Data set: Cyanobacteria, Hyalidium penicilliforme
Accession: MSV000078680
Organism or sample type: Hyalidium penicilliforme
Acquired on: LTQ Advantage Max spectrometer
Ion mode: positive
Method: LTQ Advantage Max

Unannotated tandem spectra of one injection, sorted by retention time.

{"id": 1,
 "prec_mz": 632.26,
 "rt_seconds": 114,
 "mz": [566.979,569.151,575.046,581.301,592.332,604.829,609.580,613.455,614.330,627.464],
 "y": [40,21,31,19,34,16,100,51,37,52]}

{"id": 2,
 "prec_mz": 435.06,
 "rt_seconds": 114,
 "mz": [182.940,264.089,354.016,360.006,374.934,385.423,392.166,416.971,422.198,426.031],
 "y": [16,32,100,21,17,53,18,54,18,16]}

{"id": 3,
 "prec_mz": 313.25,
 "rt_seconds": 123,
 "mz": [204.777,225.123,242.210,254.203,255.283,289.785,294.943,298.137,306.318,307.328],
 "y": [9,6,15,100,6,27,6,16,7,19]}

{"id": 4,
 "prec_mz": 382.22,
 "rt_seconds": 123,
 "mz": [202.997,221.186,299.751,308.785,313.774,322.683,342.286,364.172,364.836,373.194],
 "y": [17,17,16,66,100,51,14,82,24,58]}

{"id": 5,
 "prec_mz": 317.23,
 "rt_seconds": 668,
 "mz": [122.008,166.030,167.057,177.109,194.088,223.090,271.235,289.179,299.041,300.232],
 "y": [16,20,5,9,7,53,8,11,100,9]}

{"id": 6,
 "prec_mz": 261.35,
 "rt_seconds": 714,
 "mz": [83.993,128.024,130.104,132.034,133.999,198.142,200.186,215.134,216.233,244.225],
 "y": [54,19,85,64,8,100,18,38,14,10]}

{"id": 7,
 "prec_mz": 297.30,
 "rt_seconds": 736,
 "mz": [92.858,107.061,109.047,135.034,141.116,151.000,166.044,168.970,200.083,265.941],
 "y": [2,2,4,45,2,15,100,63,26,2]}

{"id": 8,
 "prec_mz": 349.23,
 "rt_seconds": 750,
 "mz": [193.068,206.917,213.232,233.123,251.186,279.144,330.206,331.291,334.189,340.353],
 "y": [10,11,5,22,29,63,7,100,10,7]}

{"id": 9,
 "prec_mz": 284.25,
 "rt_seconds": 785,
 "mz": [92.999,116.981,132.024,134.916,141.050,150.960,153.101,156.059,168.894,266.219],
 "y": [13,5,11,26,8,95,5,7,26,100]}

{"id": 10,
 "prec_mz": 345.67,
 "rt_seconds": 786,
 "mz": [226.275,235.091,235.812,244.042,244.854,252.766,321.705,327.793,333.701,339.407],
 "y": [3,15,3,25,4,31,3,16,100,31]}

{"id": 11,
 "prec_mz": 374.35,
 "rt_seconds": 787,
 "mz": [216.155,220.211,242.082,272.173,274.301,282.318,324.235,342.200,343.303,356.268],
 "y": [10,17,7,8,8,10,39,100,8,31]}

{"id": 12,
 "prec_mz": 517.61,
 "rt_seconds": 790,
 "mz": [374.710,408.712,443.428,452.527,482.007,490.936,499.397,500.053,508.681,509.513],
 "y": [8,5,14,66,5,7,22,46,100,24]}

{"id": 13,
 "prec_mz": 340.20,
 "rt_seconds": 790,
 "mz": [185.001,235.244,236.292,243.967,252.732,294.241,323.084,327.875,329.719,334.140],
 "y": [3,10,100,21,21,3,3,33,4,83]}

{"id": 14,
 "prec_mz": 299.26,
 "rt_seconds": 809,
 "mz": [109.001,181.075,183.173,197.178,199.096,211.032,263.276,267.209,271.237,281.229],
 "y": [25,25,46,27,31,28,61,25,39,100]}

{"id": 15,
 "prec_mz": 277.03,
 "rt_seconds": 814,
 "mz": [83.085,158.967,190.097,231.201,234.136,241.269,250.741,259.149,259.939,268.156],
 "y": [35,37,46,96,49,48,86,100,30,72]}

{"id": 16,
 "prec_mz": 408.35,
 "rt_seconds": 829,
 "mz": [234.230,245.019,277.120,352.932,358.325,372.325,376.269,390.183,391.049,392.339],
 "y": [2,1,2,1,41,2,54,100,1,1]}

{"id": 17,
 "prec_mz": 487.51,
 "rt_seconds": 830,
 "mz": [150.077,243.093,384.939,398.819,437.033,464.178,470.520,473.119,473.788,478.116],
 "y": [57,9,37,100,24,12,8,13,8,37]}

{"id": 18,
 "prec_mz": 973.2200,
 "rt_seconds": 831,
 "mz": [325.752,419.383,420.324,437.123,474.133,536.833,731.348,804.310,954.443,955.504],
 "y": [6,17,31,17,15,17,26,100,8,25]}

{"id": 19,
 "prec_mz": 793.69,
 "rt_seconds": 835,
 "mz": [533.492,535.248,567.433,671.577,676.523,677.491,735.014,735.620,736.600,761.548],
 "y": [22,24,26,14,69,30,38,100,47,16]}

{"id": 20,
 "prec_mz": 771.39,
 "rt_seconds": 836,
 "mz": [356.252,373.328,374.215,482.361,527.783,545.158,644.399,660.317,739.529,753.281],
 "y": [4,1,18,1,1,100,4,1,92,5]}

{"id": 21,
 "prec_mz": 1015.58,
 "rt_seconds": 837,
 "mz": [853.453,897.442,898.457,915.394,926.561,952.514,970.549,971.534,996.476,997.574],
 "y": [24,87,22,17,26,17,100,40,90,31]}

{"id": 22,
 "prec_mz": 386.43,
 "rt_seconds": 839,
 "mz": [137.953,170.066,187.992,189.018,204.969,226.996,284.155,354.368,361.318,377.302],
 "y": [12,59,88,8,54,17,7,100,11,14]}

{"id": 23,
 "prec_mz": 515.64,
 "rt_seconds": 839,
 "mz": [308.132,447.853,456.992,465.698,466.538,484.262,493.434,497.311,506.445,507.372],
 "y": [4,13,29,7,4,9,11,8,100,11]}

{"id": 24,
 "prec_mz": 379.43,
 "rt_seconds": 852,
 "mz": [151.085,166.124,169.118,200.018,204.918,264.255,266.145,296.767,361.196,363.426],
 "y": [2,2,1,1,2,11,100,2,21,2]}

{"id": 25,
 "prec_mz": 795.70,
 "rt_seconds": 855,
 "mz": [533.597,569.460,676.472,677.531,678.545,679.511,735.510,736.661,737.568,738.689],
 "y": [49,23,32,28,62,19,58,58,100,32]}

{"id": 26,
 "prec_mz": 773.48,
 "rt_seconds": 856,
 "mz": [360.181,361.203,376.121,545.206,546.256,547.297,559.228,560.265,740.444,741.590],
 "y": [6,8,10,12,33,46,12,25,100,82]}

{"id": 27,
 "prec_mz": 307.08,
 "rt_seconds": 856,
 "mz": [112.965,147.114,153.098,178.987,196.919,205.244,233.125,271.232,274.965,289.273],
 "y": [7,8,10,6,5,6,7,30,7,100]}

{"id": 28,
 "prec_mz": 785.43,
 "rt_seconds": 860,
 "mz": [356.314,374.273,527.194,528.165,545.285,559.193,658.488,752.993,753.613,767.545],
 "y": [2,16,4,3,13,88,4,9,100,9]}

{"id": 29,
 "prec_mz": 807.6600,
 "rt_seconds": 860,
 "mz": [547.469,549.371,581.454,676.465,690.505,691.514,735.521,749.439,750.494,775.626],
 "y": [15,19,14,10,53,17,20,100,42,14]}

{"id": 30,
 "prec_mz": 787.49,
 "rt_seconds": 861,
 "mz": [374.069,375.091,545.164,546.195,547.354,559.240,560.252,561.244,754.426,755.468],
 "y": [11,8,3,9,5,26,84,20,100,40]}

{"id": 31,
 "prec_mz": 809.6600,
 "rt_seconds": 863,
 "mz": [547.543,548.554,550.432,582.451,691.541,692.506,749.512,750.531,751.579,752.673],
 "y": [11,15,17,17,46,20,17,100,39,11]}

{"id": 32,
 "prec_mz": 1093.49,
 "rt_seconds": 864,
 "mz": [975.545,976.393,977.332,1005.313,1048.531,1049.409,1050.481,1074.658,1075.439,1076.352],
 "y": [32,70,28,40,37,100,49,47,71,41]}

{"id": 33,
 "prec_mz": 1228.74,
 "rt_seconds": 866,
 "mz": [1070.303,1092.348,1093.358,1114.131],
 "y": [11,100,3,11]}

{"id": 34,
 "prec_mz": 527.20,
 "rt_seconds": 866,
 "mz": [214.920,227.916,228.973,230.046,375.417,385.338,437.121,503.989,513.160,517.468],
 "y": [11,54,13,100,49,30,30,45,38,22]}

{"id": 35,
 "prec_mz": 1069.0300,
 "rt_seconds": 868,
 "mz": [659.357,781.329,825.009,826.707,843.432,844.454,954.543,1025.828,1029.134,1051.415],
 "y": [31,36,25,23,58,21,16,20,17,100]}

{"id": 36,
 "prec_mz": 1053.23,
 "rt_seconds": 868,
 "mz": [419.691,437.097,497.992,498.944,499.973,882.185,883.172,884.193,1034.327,1035.134],
 "y": [12,36,15,19,57,12,53,100,33,34]}

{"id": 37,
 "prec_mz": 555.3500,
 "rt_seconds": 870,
 "mz": [377.275,496.120,496.941,505.877,524.075,533.051,537.208,546.125,546.837,547.439],
 "y": [9,7,22,7,12,21,11,100,20,9]}

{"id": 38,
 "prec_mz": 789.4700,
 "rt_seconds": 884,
 "mz": [376.141,377.070,547.155,548.226,561.196,562.235,563.325,661.357,756.448,757.460],
 "y": [9,8,2,5,32,69,18,2,100,32]}

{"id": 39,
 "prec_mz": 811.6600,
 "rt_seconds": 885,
 "mz": [547.538,548.549,691.542,693.559,702.557,750.579,751.471,752.592,753.653,808.569],
 "y": [25,38,29,58,26,49,38,100,24,89]}

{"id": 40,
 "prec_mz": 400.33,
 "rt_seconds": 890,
 "mz": [114.009,138.085,170.108,188.019,189.107,204.959,240.962,368.420,384.410,391.272],
 "y": [7,12,60,68,6,39,19,96,100,11]}

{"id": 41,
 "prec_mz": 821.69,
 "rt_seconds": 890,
 "mz": [549.402,561.419,581.411,690.482,691.464,748.995,749.604,750.622,763.530,789.625],
 "y": [20,15,15,66,27,39,100,52,12,12]}

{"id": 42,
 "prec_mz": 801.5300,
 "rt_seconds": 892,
 "mz": [357.178,374.071,375.079,376.121,559.212,560.251,561.272,767.757,768.510,769.537],
 "y": [1,9,6,2,29,78,17,9,100,42]}

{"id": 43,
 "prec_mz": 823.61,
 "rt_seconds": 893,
 "mz": [550.429,562.517,582.450,690.762,691.560,692.534,749.666,750.531,751.544,790.639],
 "y": [11,10,9,15,49,17,30,100,37,12]}

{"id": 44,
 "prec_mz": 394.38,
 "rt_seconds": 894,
 "mz": [170.151,188.132,190.031,206.943,227.009,361.342,362.379,372.232,377.382,378.417],
 "y": [36,11,100,17,11,11,31,14,12,76]}

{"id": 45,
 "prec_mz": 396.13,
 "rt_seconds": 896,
 "mz": [170.142,171.087,190.015,191.025,192.087,227.016,363.307,372.372,378.745,379.409],
 "y": [36,15,65,38,43,15,31,11,14,100]}

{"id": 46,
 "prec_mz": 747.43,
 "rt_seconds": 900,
 "mz": [304.179,336.297,458.439,521.171,599.410,620.479,715.554],
 "y": [4,33,1,40,1,4,100]}

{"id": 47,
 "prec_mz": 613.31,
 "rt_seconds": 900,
 "mz": [297.161,315.146,317.105,401.115,446.070,562.517,563.383,567.372,594.309,595.235],
 "y": [19,43,57,27,100,25,29,12,49,100]}

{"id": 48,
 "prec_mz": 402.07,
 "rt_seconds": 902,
 "mz": [170.079,171.090,188.046,189.023,190.039,204.989,207.074,369.193,369.926,385.373],
 "y": [38,17,26,18,19,14,15,73,19,100]}

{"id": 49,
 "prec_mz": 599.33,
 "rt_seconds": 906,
 "mz": [341.145,355.327,373.237,411.437,412.690,439.330,501.451,539.248,580.668,581.310],
 "y": [7,2,64,28,5,2,4,3,11,100]}

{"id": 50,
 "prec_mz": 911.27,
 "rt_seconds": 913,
 "mz": [589.145,599.295,617.230,728.364,746.189,764.153,849.448,857.332,875.045,893.304],
 "y": [9,14,47,17,100,6,22,6,5,47]}

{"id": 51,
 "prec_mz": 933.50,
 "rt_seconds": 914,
 "mz": [559.176,611.353,639.405,742.358,758.453,786.280,804.386,805.558,889.452,915.461],
 "y": [63,23,29,25,53,45,100,39,40,71]}

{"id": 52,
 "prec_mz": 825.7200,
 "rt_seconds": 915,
 "mz": [561.660,562.562,691.544,692.509,693.485,750.547,751.574,752.573,753.512,822.607],
 "y": [25,32,31,24,62,64,49,100,33,68]}

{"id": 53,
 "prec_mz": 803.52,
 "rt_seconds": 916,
 "mz": [376.081,377.122,561.160,562.246,563.354,770.465,771.500],
 "y": [7,6,29,65,15,100,30]}

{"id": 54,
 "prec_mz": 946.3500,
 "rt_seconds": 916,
 "mz": [419.719,420.351,487.373,533.408,729.410,747.348,764.916,765.576,833.256,928.596],
 "y": [13,23,15,15,30,100,10,12,13,27]}

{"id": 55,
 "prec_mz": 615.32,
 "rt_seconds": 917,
 "mz": [223.040,271.076,299.107,317.113,403.138,448.060,466.359,569.279,596.705,597.346],
 "y": [11,11,54,100,28,94,6,6,8,23]}

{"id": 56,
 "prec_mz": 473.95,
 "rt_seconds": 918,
 "mz": [150.031,200.054,356.247,371.187,371.855,374.321,385.227,396.055,456.397,459.709],
 "y": [100,16,8,58,11,11,59,24,9,38]}

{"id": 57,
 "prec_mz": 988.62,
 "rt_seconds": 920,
 "mz": [812.406,856.427,857.514,925.552,926.538,943.462,944.527,945.595,969.531,970.568],
 "y": [19,40,22,10,11,100,53,18,64,38]}

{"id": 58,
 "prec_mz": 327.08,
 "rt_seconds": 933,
 "mz": [134.919,171.120,220.891,227.005,255.124,267.202,273.213,279.300,291.216,309.121],
 "y": [4,6,4,3,10,4,57,5,73,100]}

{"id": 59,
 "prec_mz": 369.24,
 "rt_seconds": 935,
 "mz": [219.071,233.134,311.285,331.322,333.244,351.163],
 "y": [11,2,2,100,12,2]}

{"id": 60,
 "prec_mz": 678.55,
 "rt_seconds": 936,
 "mz": [361.387,447.420,448.441,452.418,475.341,476.353,561.298,620.457,621.464,634.361],
 "y": [5,100,24,5,34,8,7,16,5,5]}

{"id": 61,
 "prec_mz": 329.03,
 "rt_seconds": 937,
 "mz": [181.065,204.063,232.882,252.744,272.984,282.947,291.341,293.008,311.270,319.972],
 "y": [24,46,23,36,81,35,63,58,100,48]}

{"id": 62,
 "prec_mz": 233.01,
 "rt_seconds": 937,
 "mz": [74.919,107.111,116.921,118.160,164.876,174.064,215.033,217.058,223.953],
 "y": [5,14,5,21,15,12,41,100,94]}

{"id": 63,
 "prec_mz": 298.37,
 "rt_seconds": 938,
 "mz": [91.023,92.887,106.899,117.052,134.982,150.973,156.079,166.931,169.038,266.177],
 "y": [6,15,5,5,100,28,3,8,10,16]}

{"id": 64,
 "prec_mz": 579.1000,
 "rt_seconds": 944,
 "mz": [243.184,261.260,335.345,353.319,469.383,507.203,529.195,543.283,560.045,561.146],
 "y": [13,32,14,34,9,6,5,12,10,100]}

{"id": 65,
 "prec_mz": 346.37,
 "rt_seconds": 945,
 "mz": [130.975,140.003,144.927,147.016,171.160,213.183,247.085,276.251,304.237,328.256],
 "y": [44,29,35,42,73,38,33,28,33,100]}

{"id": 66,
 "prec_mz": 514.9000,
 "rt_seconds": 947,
 "mz": [347.683,361.782,379.055,387.405,440.278,464.106,468.391,483.501,496.673,503.989],
 "y": [64,40,95,36,44,36,44,62,100,66]}

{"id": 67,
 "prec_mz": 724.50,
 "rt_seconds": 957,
 "mz": [362.338,403.204,480.424,524.395,603.539,637.532,680.522,681.592,696.433,706.428],
 "y": [6,8,5,20,6,8,100,30,5,6]}

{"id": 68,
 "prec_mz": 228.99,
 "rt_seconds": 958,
 "mz": [104.928,108.059,146.867,150.947,159.092,169.023,171.106,173.043,183.123,211.167],
 "y": [23,20,22,34,26,29,15,15,29,100]}

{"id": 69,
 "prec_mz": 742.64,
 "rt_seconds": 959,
 "mz": [380.417,421.227,422.357,542.291,593.489,621.443,622.409,639.531,640.536,724.387],
 "y": [18,100,20,20,15,89,26,38,12,12]}

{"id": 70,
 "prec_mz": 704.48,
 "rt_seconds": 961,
 "mz": [649.320,650.332,667.339,668.321,685.367,686.381],
 "y": [2,1,36,12,100,34]}

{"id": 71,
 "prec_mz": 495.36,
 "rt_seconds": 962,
 "mz": [252.797,267.174,269.814,283.962,298.342,300.030,360.225,393.390,394.301,463.132],
 "y": [27,9,6,100,6,10,9,7,22,70]}

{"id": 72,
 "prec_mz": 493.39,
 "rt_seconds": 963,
 "mz": [233.087,259.221,333.377,341.261,359.240,360.376,393.260,394.314,449.394,475.261],
 "y": [3,7,7,3,28,3,100,10,5,8]}

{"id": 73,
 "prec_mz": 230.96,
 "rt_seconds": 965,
 "mz": [116.927,118.941,137.077,145.982,161.114,184.971,185.956,195.103,201.210,213.136],
 "y": [36,31,17,34,34,16,29,21,24,100]}

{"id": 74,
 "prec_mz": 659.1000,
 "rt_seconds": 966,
 "mz": [326.170,327.107,328.303,332.134,453.330,454.243,455.228,456.307,522.709,523.331],
 "y": [8,8,3,4,12,36,42,5,6,100]}

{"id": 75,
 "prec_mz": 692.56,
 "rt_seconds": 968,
 "mz": [280.232,281.300,405.224,406.405,466.361,489.335,490.376,575.365,634.510,635.549],
 "y": [23,3,18,3,4,100,21,5,6,5]}

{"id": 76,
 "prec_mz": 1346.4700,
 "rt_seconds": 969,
 "mz": [524.186,639.699,692.582,966.596,1027.863,1094.875,1096.744,1209.132,1233.058,1276.989],
 "y": [18,24,15,26,29,46,100,57,16,21]}

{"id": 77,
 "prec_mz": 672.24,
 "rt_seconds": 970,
 "mz": [226.913,227.958,331.252,332.169,340.121,341.208,467.216,468.280,511.523,613.290],
 "y": [5,3,3,4,100,87,3,11,2,2]}

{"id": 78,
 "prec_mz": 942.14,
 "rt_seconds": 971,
 "mz": [691.292,692.247,713.034,821.599,822.775,823.670,824.573,860.422,882.153,903.661],
 "y": [23,10,4,100,57,71,21,5,6,5]}

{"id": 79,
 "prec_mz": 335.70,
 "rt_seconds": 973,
 "mz": [134.978,204.126,219.103,221.030,234.231,235.109,245.939,275.186,312.245,317.344],
 "y": [6,100,7,8,20,11,8,6,10,33]}

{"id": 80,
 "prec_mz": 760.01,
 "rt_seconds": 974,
 "mz": [273.233,443.433,509.425,510.544,532.901,560.484,728.715,729.565,741.616,742.363],
 "y": [29,24,37,18,16,15,20,100,22,25]}

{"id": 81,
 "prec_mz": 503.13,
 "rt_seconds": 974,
 "mz": [273.119,274.189,275.263,292.330,406.361,454.870,460.975,470.876,482.152,483.189],
 "y": [100,28,18,3,2,2,2,4,17,4]}

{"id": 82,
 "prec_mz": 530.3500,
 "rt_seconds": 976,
 "mz": [170.026,333.215,361.097,431.110,441.086,512.104],
 "y": [11,20,100,16,1,2]}

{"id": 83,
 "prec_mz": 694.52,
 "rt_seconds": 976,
 "mz": [280.212,281.320,405.345,406.273,467.334,489.385,490.347,491.335,576.427,635.417],
 "y": [21,12,13,14,4,49,100,17,6,9]}

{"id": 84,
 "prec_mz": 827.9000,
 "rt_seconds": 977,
 "mz": [500.101,648.431,662.510,692.042,697.989,769.031,769.721,784.523,809.798,810.850],
 "y": [16,18,27,17,19,13,17,34,100,17]}

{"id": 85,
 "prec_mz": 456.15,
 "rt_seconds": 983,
 "mz": [146.126,164.973,236.252,352.184,376.303,388.225,406.173,424.169,437.694,438.301],
 "y": [6,5,4,4,7,11,19,100,3,30]}

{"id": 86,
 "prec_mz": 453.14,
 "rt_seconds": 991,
 "mz": [221.181,319.158,322.377,337.091,393.272,407.272,417.264,435.295,437.327,443.243],
 "y": [100,27,8,13,8,8,13,24,10,14]}

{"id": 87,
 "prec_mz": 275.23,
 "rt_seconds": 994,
 "mz": [144.983,147.074,159.057,171.172,173.117,197.220,215.098,229.199,239.274,257.277],
 "y": [13,24,30,15,94,19,19,19,65,100]}

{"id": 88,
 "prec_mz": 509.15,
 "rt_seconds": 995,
 "mz": [157.041,347.325,379.412,391.145,440.897,448.509,472.330,481.309,490.419,491.791],
 "y": [40,41,36,55,64,44,36,80,83,100]}

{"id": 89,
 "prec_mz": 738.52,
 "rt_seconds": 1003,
 "mz": [296.224,338.151,339.256,496.379,497.514,538.437,539.404],
 "y": [3,24,3,13,3,100,19]}

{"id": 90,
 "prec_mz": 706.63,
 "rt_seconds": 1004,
 "mz": [419.318,420.297,444.272,503.343,506.311,619.477,620.542,644.473,662.489,663.527],
 "y": [28,10,10,9,22,38,12,6,100,32]}

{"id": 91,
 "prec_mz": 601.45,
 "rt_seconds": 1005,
 "mz": [198.995,229.001,253.169,271.044,272.040,289.098,290.116,345.054,346.134,521.370],
 "y": [12,13,3,76,7,79,3,100,9,6]}

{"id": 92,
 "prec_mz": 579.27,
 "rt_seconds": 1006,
 "mz": [231.071,249.058,341.052,353.228,439.496,453.356,519.207,534.984,560.641,561.248],
 "y": [3,5,41,100,2,3,4,2,9,100]}

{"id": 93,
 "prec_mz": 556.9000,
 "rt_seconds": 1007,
 "mz": [275.246,290.071,329.328,438.515,457.250,473.430,482.177,525.501,536.965,539.225],
 "y": [19,19,46,26,20,21,43,23,84,100]}

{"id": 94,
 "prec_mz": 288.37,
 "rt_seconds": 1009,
 "mz": [87.940,104.971,115.009,116.985,118.074,130.954,172.995,174.035,175.142,227.272],
 "y": [9,3,4,100,3,53,85,5,3,2]}

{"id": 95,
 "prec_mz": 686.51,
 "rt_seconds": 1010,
 "mz": [631.440,649.417,650.544,667.438,668.408],
 "y": [2,28,10,100,29]}

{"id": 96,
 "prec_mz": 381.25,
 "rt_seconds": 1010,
 "mz": [166.034,169.062,200.053,232.265,266.126,267.126,284.226,297.930,363.306,364.235],
 "y": [6,21,48,2,14,2,6,9,100,31]}

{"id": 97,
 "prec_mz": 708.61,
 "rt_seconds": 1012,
 "mz": [419.347,420.346,506.404,507.412,508.396,620.515,621.457,663.461,664.523,665.635],
 "y": [7,12,9,18,8,26,8,100,30,6]}

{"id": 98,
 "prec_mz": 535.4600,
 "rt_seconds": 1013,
 "mz": [185.007,259.149,373.275,374.441,398.703,427.353,460.669,467.144,516.740,517.503],
 "y": [55,43,100,25,12,13,12,13,17,43]}

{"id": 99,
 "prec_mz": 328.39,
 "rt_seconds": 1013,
 "mz": [150.004,152.905,228.265,255.209,260.136,268.139,274.080,279.875,283.096,310.291],
 "y": [4,6,2,3,6,3,7,13,3,100]}

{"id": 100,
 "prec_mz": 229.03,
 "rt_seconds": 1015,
 "mz": [99.081,104.880,119.030,121.097,151.067,160.942,164.893,184.965,200.891,212.169],
 "y": [3,9,3,4,100,37,3,10,7,5]}

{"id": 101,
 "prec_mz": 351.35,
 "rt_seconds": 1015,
 "mz": [147.129,161.040,163.056,175.077,221.196,241.174,259.237,277.138,319.322,333.310],
 "y": [6,23,5,10,6,42,100,4,5,13]}

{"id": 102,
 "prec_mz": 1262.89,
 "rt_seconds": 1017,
 "mz": [367.140,706.598,707.539,865.503,1014.711,1037.035,1127.462,1230.062,1232.216,1244.030],
 "y": [20,100,62,24,25,21,24,28,20,25]}

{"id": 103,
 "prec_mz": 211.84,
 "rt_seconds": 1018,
 "mz": [99.131,108.963,113.142,127.044,150.980,168.918,183.141,193.159,194.210,197.189],
 "y": [13,26,10,16,14,64,100,28,28,22]}

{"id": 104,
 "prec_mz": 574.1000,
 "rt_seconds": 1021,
 "mz": [358.329,359.109,388.661,476.491,541.665,542.467,546.684,547.512,556.398,557.288],
 "y": [32,37,30,32,60,39,38,43,69,100]}

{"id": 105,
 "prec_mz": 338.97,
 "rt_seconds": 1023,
 "mz": [109.008,222.131,233.284,241.128,251.260,282.321,303.345,306.360,307.040,321.347],
 "y": [9,16,10,14,11,14,55,42,64,100]}

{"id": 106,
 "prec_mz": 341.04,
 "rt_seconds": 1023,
 "mz": [133.117,228.015,271.304,273.268,285.088,286.686,308.362,308.977,322.238,322.963],
 "y": [6,4,6,38,7,4,22,100,23,76]}

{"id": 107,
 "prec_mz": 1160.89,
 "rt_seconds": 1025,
 "mz": [601.546,602.529,603.361,604.450,741.524,1014.888,1095.663,1141.288,1142.302,1143.717],
 "y": [40,68,64,15,13,16,17,41,100,13]}

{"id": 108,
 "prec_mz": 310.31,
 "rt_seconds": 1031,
 "mz": [90.997,108.053,133.085,140.006,166.149,177.989,232.216,268.106,274.198,275.189],
 "y": [14,13,23,15,14,14,18,45,100,20]}

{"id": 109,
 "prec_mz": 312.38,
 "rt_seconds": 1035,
 "mz": [104.957,108.065,133.106,140.021,166.016,232.144,270.071,274.242,275.280,276.283],
 "y": [16,14,18,15,15,28,48,100,21,17]}

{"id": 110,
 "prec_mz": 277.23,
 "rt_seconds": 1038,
 "mz": [121.073,135.118,149.054,163.089,175.195,207.052,221.167,235.227,241.225,259.168],
 "y": [39,65,67,50,34,39,60,33,70,100]}

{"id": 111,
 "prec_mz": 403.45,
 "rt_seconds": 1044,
 "mz": [288.184,306.309,315.239,321.218,357.219,358.303,369.294,370.353,385.283,386.380],
 "y": [7,10,2,7,9,2,50,12,100,25]}

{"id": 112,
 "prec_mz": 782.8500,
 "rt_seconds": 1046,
 "mz": [369.213,435.281,436.271,437.272,500.284,600.869,711.065,723.759,754.219,764.285],
 "y": [54,87,76,23,25,27,30,22,100,84]}

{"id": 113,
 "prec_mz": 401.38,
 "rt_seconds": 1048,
 "mz": [203.046,251.188,323.332,331.408,332.271,341.418,368.771,372.336,383.238,384.463],
 "y": [1,15,1,12,5,3,2,2,100,5]}

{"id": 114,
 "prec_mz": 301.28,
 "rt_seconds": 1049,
 "mz": [159.066,173.118,199.134,201.178,209.154,237.124,241.117,255.148,265.208,283.234],
 "y": [11,18,11,11,11,44,33,36,51,100]}

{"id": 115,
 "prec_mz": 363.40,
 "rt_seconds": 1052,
 "mz": [134.985,151.076,166.027,169.052,201.147,213.102,232.085,266.028,293.174,345.313],
 "y": [8,27,3,63,3,3,100,74,5,3]}

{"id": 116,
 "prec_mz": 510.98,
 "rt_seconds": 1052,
 "mz": [381.093,391.088,452.482,453.356,465.506,474.011,489.433,492.161,492.898,502.317],
 "y": [83,17,46,23,17,28,26,32,100,28]}

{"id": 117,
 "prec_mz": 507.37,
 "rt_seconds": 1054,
 "mz": [177.013,194.933,269.176,313.287,353.354,409.133,414.767,415.373,433.305,489.393],
 "y": [17,100,6,12,6,1,3,27,6,72]}

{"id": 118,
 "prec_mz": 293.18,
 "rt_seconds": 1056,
 "mz": [149.076,158.988,161.093,177.142,181.219,203.232,219.121,237.064,257.249,275.192],
 "y": [15,24,9,54,5,5,10,5,25,100]}
